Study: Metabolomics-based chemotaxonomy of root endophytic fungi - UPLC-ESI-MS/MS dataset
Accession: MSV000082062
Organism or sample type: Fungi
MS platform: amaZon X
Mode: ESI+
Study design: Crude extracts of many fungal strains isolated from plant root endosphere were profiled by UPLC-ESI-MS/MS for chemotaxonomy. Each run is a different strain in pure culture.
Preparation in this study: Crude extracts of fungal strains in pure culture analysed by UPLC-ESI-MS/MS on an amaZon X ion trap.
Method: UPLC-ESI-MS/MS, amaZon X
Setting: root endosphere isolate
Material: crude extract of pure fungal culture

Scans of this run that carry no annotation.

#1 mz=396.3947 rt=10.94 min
166.0099,60
191.9879,86
205.9592,32
210.0244,999
211.0196,67
240.1700,33
271.1625,83
316.0539,43
348.2008,32
366.1955,812
367.1071,166
377.2697,69
378.1642,345
379.3606,79

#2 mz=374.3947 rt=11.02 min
144.0847,32
170.1033,68
175.1362,164
177.1424,56
184.0670,62
200.0664,95
205.2343,47
346.1921,342
347.2165,89
356.2172,999
357.1794,219

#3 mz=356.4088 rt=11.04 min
142.0843,132
144.0878,117
156.0675,114
157.1036,90
170.0936,244
171.0906,147
173.1584,168
184.1768,181
187.1474,127
212.1627,109
213.1791,330
214.2148,148
225.1366,99
227.1420,101
238.2112,89
239.1869,85
248.0503,94
253.1207,117
255.1482,82
260.1148,116
261.0456,85
262.1290,78
263.1875,85
281.1835,102
282.1878,93
284.1830,75
288.1267,150
300.1227,224
302.1151,999
303.1447,272
314.1495,605
315.1819,167
326.1987,237
327.1656,151
338.2237,116
339.1991,102

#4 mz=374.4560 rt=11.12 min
170.0963,47
175.1822,173
177.1377,51
184.0750,43
200.0808,76
205.1984,44
213.1962,30
346.2026,301
347.1870,48
356.1998,999
357.1765,201

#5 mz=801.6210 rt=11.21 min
399.1093,34
427.1007,142
428.1585,67
429.1238,42
430.1976,41
608.1378,83
609.1830,32
624.1446,126
626.1669,66
637.1738,400
638.1664,482
639.1394,111
652.1381,35
740.3784,63
741.3596,137
742.3349,49
752.3184,96
753.3536,63
768.3521,50
769.3917,61
770.3195,999
771.3062,570
772.2874,217
773.2476,33
782.3007,83
783.3606,49
785.2756,103
786.3074,41

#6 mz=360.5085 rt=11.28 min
268.3178,999
269.2778,235
340.3548,93
341.3010,115
342.1761,75

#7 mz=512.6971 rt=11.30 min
221.1187,48
301.2715,61
327.1904,200
378.2130,57
406.2756,53
414.6553,35
430.0896,36
443.0985,244
453.1302,49
470.1217,92
471.1349,498
472.1205,59
473.1123,90
477.2197,31
493.2547,76
495.3294,999
496.2991,253
497.3400,38

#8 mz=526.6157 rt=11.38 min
221.1256,37
315.2172,38
327.1796,139
328.1663,31
509.3391,999
510.2691,288
511.3347,32

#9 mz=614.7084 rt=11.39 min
265.0999,30
271.0579,38
309.0427,34
315.2227,57
415.2209,264
416.1941,35
509.3568,35
577.2856,50
595.2996,43
597.3539,999
598.3838,143

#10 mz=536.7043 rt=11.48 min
221.1020,35
298.7334,31
428.2650,38
428.7517,82
436.7324,198
437.2379,97
527.8250,999
528.2886,278
528.8282,51

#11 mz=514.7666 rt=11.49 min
221.1157,39
406.2295,94
406.7217,36
414.7507,132
415.2452,41
505.8318,999
506.2662,241
506.7729,46

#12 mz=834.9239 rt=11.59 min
267.1258,31
271.2458,86
309.1648,76
315.2183,89
353.2244,53
397.1107,34
441.2040,41
591.3264,31
635.2608,113
636.2162,37
729.4811,39
773.5240,51
817.4980,999
818.4366,368
